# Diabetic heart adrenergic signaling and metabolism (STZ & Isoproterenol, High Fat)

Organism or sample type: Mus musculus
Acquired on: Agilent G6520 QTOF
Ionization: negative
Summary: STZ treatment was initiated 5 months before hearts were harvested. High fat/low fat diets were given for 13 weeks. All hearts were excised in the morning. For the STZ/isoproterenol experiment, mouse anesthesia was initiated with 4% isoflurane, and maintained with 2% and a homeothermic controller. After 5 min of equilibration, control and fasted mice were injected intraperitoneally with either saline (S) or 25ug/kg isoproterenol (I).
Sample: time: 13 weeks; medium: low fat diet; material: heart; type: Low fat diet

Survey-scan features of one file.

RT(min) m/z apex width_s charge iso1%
3.07 536.239 4.8e3 14 1 48
3.08 207.065 5.5e3 98 - -
3.10 452.269 7.8e4 15 1 25
3.10 293.173 2.4e4 8 1 18
3.12 464.304 1.9e4 18 - -
3.12 510.226 4.8e3 15 - -
3.12 841.485 4.6e3 9 1 50
3.13 480.300 1.5e5 17 1 25
3.13 465.296 7.4e4 9 1 33
3.13 538.255 7.8e3 17 1 33
3.13 353.196 6.3e3 10 1 17
3.13 450.260 5.1e3 14 1 32
3.15 283.258 9.5e3 28 1 21
3.15 309.168 6.9e3 8 1 17
3.17 134.044 1.3e4 30 1 10
3.17 163.057 7.7e3 49 - -
3.17 279.157 6.8e3 9 1 18
3.20 817.486 1.1e4 12 1 53
3.23 265.142 6.3e4 9 1 14
3.23 339.193 2.6e4 10 1 22
3.27 207.134 1.0e4 11 1 17
3.30 239.063 5.7e3 8 1 10
3.32 325.178 1.6e5 10 1 19
3.32 793.503 9.1e3 13 1 51
3.38 183.008 7.0e3 15 1 23
3.40 311.163 1.8e5 10 1 19
3.43 390.261 1.0e4 13 1 30
3.45 769.488 1.4e4 16 1 49
3.46 819.503 1.3e4 17 1 56
3.50 297.147 5.9e4 11 1 19
3.50 388.244 7.8e3 11 1 26
3.53 275.163 8.4e3 14 1 19
3.55 223.096 4.2e3 10 1 20
3.56 386.230 8.5e3 13 1 24
3.56 157.034 4.2e3 28 - -
3.58 362.230 5.5e3 13 - -
3.58 838.511 4.4e3 31 - -
3.60 795.507 7.4e3 23 1 52
3.66 405.148 7.2e3 80 - -
3.68 209.081 1.3e4 12 1 10
3.70 357.273 6.4e4 12 1 26
3.71 355.258 7.7e4 13 1 25
3.71 359.288 1.8e4 13 1 26
3.75 131.088 6.4e3 35 - -
3.76 365.213 9.8e3 18 - -
3.78 367.226 5.1e3 21 1 27
3.80 327.227 1.8e6 15 1 25
3.80 329.243 9.8e5 17 1 24
3.80 331.259 6.3e5 15 1 23
3.80 333.273 1.0e5 15 1 22
3.80 888.559 2.4e4 25 1 55
3.80 363.204 1.4e4 15 1 26
3.80 867.520 6.6e3 45 - -
3.80 509.303 5.6e3 17 1 33
3.81 130.085 7.8e4 37 - -
3.83 507.288 1.2e4 15 1 37
3.83 814.521 5.3e3 50 - -
3.85 335.289 1.8e4 17 1 26
3.85 285.253 7.9e3 12 1 20
3.86 864.518 3.1e4 41 1 57
3.86 325.209 4.6e3 17 - -
3.88 319.258 5.1e3 18 1 28
3.93 305.243 6.8e5 18 1 20
3.93 307.259 2.7e5 17 1 21
3.96 303.228 1.7e6 16 1 22
3.96 259.238 4.8e3 17 1 22
3.98 309.275 5.7e5 17 1 22
3.98 771.503 1.7e4 29 1 48
3.99 483.288 1.0e4 17 1 32
3.99 323.289 7.5e3 17 1 32
4.01 295.259 4.4e4 18 1 22
4.01 339.202 8.4e3 19 1 22
4.01 1132.774 4.9e3 17 1 78
4.03 337.305 5.6e4 17 1 24
4.03 293.243 7.1e3 18 1 30
4.03 181.068 5.5e3 71 - -
4.03 821.519 4.2e3 49 1 70
4.04 113.022 6.5e3 71 - -
4.06 301.212 4.7e4 18 1 23
4.06 311.287 3.7e4 24 - -
4.08 461.303 1.7e4 16 1 28
4.08 297.273 1.5e4 16 1 23
4.08 377.229 9.1e3 18 1 30
4.08 743.472 6.9e3 22 1 47
4.08 797.519 4.3e3 25 1 56
4.09 281.244 7.3e6 18 1 22
4.09 217.027 2.1e4 68 - -
4.09 89.023 5.4e3 33 - -
4.11 1110.789 2.2e4 17 1 64
4.11 769.489 1.1e4 33 1 51
4.11 312.292 7.4e3 20 - -
4.11 583.460 6.7e3 13 1 46
4.11 585.475 5.0e3 14 - -
4.13 283.259 1.1e6 18 1 19
4.13 215.029 5.8e4 70 - -
4.13 793.513 1.1e4 21 1 39
4.14 375.217 6.2e3 17 1 21
4.14 317.217 4.3e3 13 - -
4.16 179.053 2.1e4 30 1 9
4.16 459.289 1.8e4 14 1 29
4.18 279.228 7.7e6 16 1 22
4.18 1108.775 1.8e4 15 1 68
4.18 216.032 4.7e3 70 - -
4.18 361.229 4.2e3 14 1 28
4.19 269.244 5.0e4 15 1 19
4.19 187.003 7.6e3 9 - -
4.19 581.445 5.4e3 11 1 39
4.21 267.228 6.7e4 13 1 20
4.21 767.529 1.1e4 21 1 34
4.23 1084.775 1.1e4 13 1 72
4.23 351.215 8.0e3 12 1 31
4.23 325.304 4.5e3 21 - -
4.24 277.213 7.5e5 12 1 19
4.24 435.288 4.3e3 12 1 34
4.26 255.229 4.4e6 11 1 18
4.28 1176.215 1.2e4 11 1 36
4.28 265.212 7.5e3 11 1 25
4.28 275.197 5.3e3 13 1 31
4.31 253.213 1.4e6 11 1 18
4.33 296.130 1.1e4 36 - -
4.33 1174.199 5.6e3 10 1 38
4.36 251.197 1.1e5 11 1 18
4.36 241.213 5.2e4 11 1 16
4.36 249.181 1.5e4 13 1 20
4.36 343.221 7.5e3 15 1 29
4.38 365.336 1.2e4 21 1 29
4.39 295.224 1.9e4 11 1 24
4.39 239.197 8.2e3 12 1 17
4.43 367.099 1.9e4 63 1 17
4.43 310.121 1.3e4 16 - -
4.44 116.070 5.0e5 47 1 6
4.44 405.149 1.2e4 34 1 34
4.44 366.103 5.5e3 48 - -
4.48 227.198 2.9e5 13 1 16
4.49 319.222 1.5e4 16 1 25
4.51 225.182 5.5e4 15 1 17
4.51 269.209 9.7e3 12 1 22
4.53 339.321 1.3e4 24 - -
4.53 293.206 6.3e3 22 1 25
4.54 511.294 5.6e3 20 1 25
4.56 237.181 3.8e4 15 1 17
4.59 509.279 1.9e4 20 1 32
4.61 223.166 2.6e4 15 1 16
4.61 267.193 9.1e3 13 - -
4.62 773.517 5.8e3 34 - -
4.64 213.181 7.9e3 16 1 17
4.66 745.489 8.0e4 24 1 42
4.66 507.264 1.5e4 19 1 30
4.67 771.503 1.2e4 29 1 49
4.67 299.196 5.3e3 13 - -
4.72 299.249 4.4e3 21 1 22
4.76 135.028 6.6e4 28 1 7
4.77 483.264 2.2e4 17 1 28
4.79 243.191 4.6e3 17 1 18
4.79 200.169 4.2e3 17 - -
4.81 297.238 7.7e3 22 - -
4.82 241.177 8.9e3 18 1 19
4.84 199.166 2.9e4 15 - -
4.84 911.606 4.2e3 42 1 56
4.86 188.017 1.1e4 87 - -
4.87 164.068 2.6e4 28 - -
4.89 203.078 1.4e4 22 1 16
4.89 816.517 5.6e3 45 - -
4.91 284.110 4.5e3 69 - -
4.94 239.160 9.0e3 18 1 20
4.94 197.150 5.2e3 19 1 15
4.96 112.049 1.1e4 71 - -
5.06 299.082 5.6e3 69 - -
5.07 283.108 3.8e4 70 - -
5.14 130.060 5.1e4 78 - -
5.16 293.171 1.4e4 19 1 20
5.17 148.040 8.5e3 39 - -
5.22 88.039 5.7e4 76 - -
5.29 472.169 9.7e3 59 - -
5.29 978.959 7.7e3 11 - -
5.29 215.160 4.9e3 20 1 17
5.37 936.609 2.1e4 44 1 35
5.40 213.145 6.1e3 19 1 14
5.42 935.606 3.6e4 45 - -
5.45 171.135 9.8e3 17 1 15
5.45 269.075 4.3e3 41 - -
5.47 840.530 3.8e4 117 - -
5.47 420.117 8.5e3 35 - -
5.49 305.045 4.2e3 43 - -
5.54 267.068 2.1e5 40 - -
5.54 841.533 1.9e4 119 - -
5.54 303.044 1.1e4 41 - -
5.57 114.054 1.4e4 47 - -
5.57 367.351 5.6e3 38 1 28
5.59 268.071 2.7e4 40 - -
5.59 1072.614 6.0e3 35 - -
5.64 291.161 1.2e4 34 - -
5.65 152.041 6.1e3 102 - -
5.72 864.559 5.8e4 57 - -
5.72 428.170 8.9e3 34 1 23
5.77 865.562 3.2e4 55 - -
5.80 866.547 3.0e4 60 1 47
5.82 890.573 5.6e3 59 - -
5.85 157.120 4.2e4 22 - -
5.85 325.026 7.0e3 46 - -
5.85 836.528 4.5e3 50 1 57
5.89 179.052 1.0e4 73 - -
5.90 158.123 4.3e3 23 - -
5.92 747.503 1.1e5 55 1 43
5.95 220.114 6.4e3 57 - -
5.97 196.070 6.3e3 60 - -
6.10 221.077 7.9e3 21 - -
6.15 146.079 2.2e4 62 - -
6.15 59.013 5.3e3 85 - -
6.17 187.129 4.3e3 26 1 18
6.25 379.080 7.0e3 125 - -
6.33 773.518 1.8e4 65 - -
6.47 824.524 4.6e3 60 - -
6.48 377.078 1.6e4 126 - -
6.55 774.527 1.8e4 169 - -
6.55 868.554 6.1e3 176 - -
6.60 843.540 1.0e4 172 - -
6.60 850.560 4.5e3 87 - -
6.60 869.566 4.2e3 73 - -
6.61 883.518 1.9e4 55 - -
6.61 786.493 1.8e4 54 - -
6.63 848.568 6.7e3 64 - -
6.65 842.536 2.2e4 160 - -
6.65 857.503 1.3e4 56 - -
6.70 858.506 6.6e3 55 - -
6.71 884.521 9.8e3 57 - -
6.76 787.496 9.2e3 55 - -
7.08 817.549 1.4e4 91 - -
7.20 793.524 9.8e3 73 - -
7.21 180.063 2.6e4 52 1 12
7.24 816.545 2.8e4 95 - -
7.31 818.538 2.3e4 88 1 48
7.33 792.521 1.9e4 78 - -
7.33 794.519 8.0e3 77 - -
7.36 145.084 6.4e3 17 - -
7.38 859.518 9.0e3 77 1 57
7.39 820.538 5.6e3 83 - -
7.44 833.503 5.8e3 73 - -
7.48 845.557 4.3e3 96 - -
7.56 844.551 8.5e3 111 - -
7.59 619.278 5.3e4 24 1 32
7.59 599.309 2.0e4 21 1 35
7.61 159.099 4.5e3 16 1 15
7.68 182.009 3.8e4 14 1 6
7.68 149.983 5.2e3 13 - -
7.79 768.531 5.3e3 150 - -
7.83 597.293 5.5e3 20 1 34
7.86 595.278 1.0e4 20 - -
7.92 775.531 8.2e3 184 - -
7.92 536.495 6.9e3 46 - -
7.92 573.475 4.6e3 45 - -
7.99 766.524 3.3e4 221 1 47
8.04 115.074 5.0e3 12 - -
8.06 175.039 1.1e4 182 1 14
8.06 574.470 4.8e3 46 - -
8.09 572.471 1.1e4 47 - -
8.16 131.069 8.5e3 15 - -
8.27 182.045 5.7e3 28 - -
8.29 181.962 7.3e3 17 - -
8.36 242.171 3.1e4 14 1 16
8.37 909.534 1.1e4 49 1 59
8.37 417.993 8.7e3 20 1 15
8.41 881.552 4.4e3 31 1 55
8.44 286.972 6.2e3 26 - -
8.44 628.163 6.1e3 71 1 29
8.74 1023.994 6.3e3 11 - -
8.77 127.005 4.6e3 37 - -
8.79 500.044 2.0e4 36 - -
8.79 999.091 1.6e4 27 - -
8.82 749.067 9.9e4 31 1 21
8.82 624.055 4.7e4 32 1 19
8.82 117.054 1.1e4 12 - -
8.82 79.956 6.7e3 36 - -
8.82 1188.610 5.0e3 25 1 44
8.82 1187.111 4.8e3 26 1 110
8.84 249.017 1.6e5 35 1 7
8.84 499.043 1.4e5 34 - -
8.84 874.079 9.6e4 30 1 24
8.84 1001.089 7.5e3 27 - -
8.84 1000.092 5.3e3 27 - -
8.85 124.005 3.1e6 36 1 4
8.85 501.039 2.8e4 35 1 16
8.85 1124.104 1.6e4 26 1 65
8.85 1044.996 1.1e4 32 - -
8.85 106.979 5.3e3 37 - -
8.87 374.030 1.9e4 35 1 12
8.87 1186.612 7.9e3 23 1 101
8.87 1061.598 5.4e3 24 - -
8.89 1124.605 4.7e3 24 1 104
8.99 1021.072 1.1e4 38 1 31
8.99 1146.085 7.7e3 33 1 38
9.02 896.061 2.4e4 40 1 25
9.04 771.048 3.8e4 42 1 24
9.04 646.036 1.2e4 43 1 18
9.05 396.011 9.2e3 43 1 11
9.05 1043.053 6.1e3 16 - -
9.07 521.024 5.3e4 45 1 14
9.07 118.049 7.5e3 39 - -
9.07 957.582 5.2e3 31 1 59
9.10 918.042 9.3e3 14 1 29
9.12 793.030 1.9e4 14 1 20
9.14 885.533 1.2e5 46 1 52
9.14 668.018 5.0e3 13 1 20
9.15 270.999 1.6e5 22 1 7
9.15 543.005 3.1e4 12 1 15
9.15 190.050 7.6e3 10 1 9
9.15 940.022 5.0e3 10 1 25
9.17 815.010 1.0e4 10 1 24
9.17 163.996 4.2e3 21 - -
9.18 417.993 3.3e4 13 1 11
9.18 166.014 1.7e4 11 - -
9.20 564.987 2.2e4 10 1 15
9.20 836.993 6.0e3 9 1 23
9.20 858.975 4.5e3 9 1 23
9.20 176.036 4.3e3 15 - -
9.22 711.980 8.9e3 10 1 18
9.23 1032.527 5.3e3 19 1 56
9.23 586.040 4.9e3 10 1 17
9.25 475.950 4.8e3 12 - -
9.27 439.047 1.5e4 15 1 16
9.27 328.957 4.4e3 15 - -
9.28 292.053 5.6e4 20 1 11
9.28 314.034 7.1e3 26 1 12
9.30 181.962 1.4e4 27 1 5
9.30 497.005 5.9e3 14 - -
9.32 174.085 1.0e4 20 - -
9.33 460.100 1.1e4 17 1 21
9.33 151.999 5.9e3 11 - -
9.33 147.063 4.2e3 25 - -
9.35 127.049 5.2e4 27 - -
9.35 350.010 1.0e4 20 - -
9.35 196.025 7.1e3 12 - -
9.38 145.059 4.5e5 25 1 6
9.38 128.034 1.9e4 29 1 7
9.38 178.014 1.8e4 12 1 7
9.38 131.080 1.4e4 21 - -
9.40 313.107 6.5e4 17 1 15
9.40 518.058 5.7e3 17 - -
9.42 203.016 3.6e4 22 1 7
9.42 227.060 1.1e4 25 1 13
9.42 481.155 8.7e3 14 - -
9.42 109.039 6.8e3 26 1 12
9.42 503.137 4.4e3 15 - -
9.43 371.065 1.3e4 16 - -
9.43 335.089 1.3e4 18 1 15
9.43 539.119 7.2e3 17 1 20
9.45 167.040 6.5e4 24 1 8
9.45 373.061 4.5e3 17 - -
9.47 393.046 4.8e3 17 1 17
9.48 357.070 6.8e3 20 1 15
9.52 207.038 9.4e3 16 - -
9.52 249.040 4.2e3 20 - -
9.55 224.998 8.3e3 23 - -
9.78 568.258 8.4e3 19 1 32
9.88 141.014 1.5e4 56 - -
9.88 122.965 8.5e3 33 - -
9.90 246.893 5.3e3 32 - -
9.91 228.927 4.8e3 27 - -
9.93 188.935 1.1e4 30 - -
9.95 104.033 7.3e3 24 - -
10.01 153.025 5.0e3 20 - -
10.06 176.041 6.5e3 22 - -
10.13 131.044 1.2e4 26 - -
10.25 212.017 5.3e3 27 - -
10.26 154.059 3.9e4 34 1 8
10.41 441.125 4.6e3 25 - -
10.43 943.493 4.5e3 63 1 53
10.43 134.894 4.2e3 34 - -
10.46 861.536 1.2e4 28 1 50
10.46 270.793 5.3e3 16 - -
10.46 266.800 5.2e3 16 - -
10.46 152.880 4.1e3 25 - -
10.48 868.549 1.1e4 28 1 54
10.48 268.796 8.7e3 17 - -
10.48 92.927 7.4e3 29 - -
10.48 94.924 4.5e3 27 - -
10.51 145.051 2.0e4 10 1 8
10.51 300.034 9.2e3 9 - -
10.58 983.551 7.4e3 5 1 63
10.64 188.936 7.1e3 14 - -
10.73 87.008 4.7e3 14 - -
10.74 111.004 8.2e3 16 1 5
10.74 89.023 6.3e3 15 - -
10.74 193.004 4.9e3 18 - -
10.76 187.039 1.2e6 16 1 7
10.76 186.042 2.9e5 16 - -
10.76 115.019 8.9e4 16 1 4
10.76 201.035 3.4e4 10 1 9
10.76 221.007 1.2e4 17 1 14
10.76 171.024 7.1e3 15 - -
10.76 108.989 6.8e3 15 - -
10.76 223.015 6.2e3 12 1 12
10.78 1010.011 4.3e4 14 1 23
10.78 148.982 5.6e3 16 1 7
10.78 293.029 5.4e3 9 1 18
10.79 114.022 2.2e4 16 - -
10.79 922.601 5.2e3 14 1 58
10.81 146.980 6.5e3 14 - -
10.88 181.047 7.1e3 9 1 13
10.88 279.063 5.5e3 6 - -
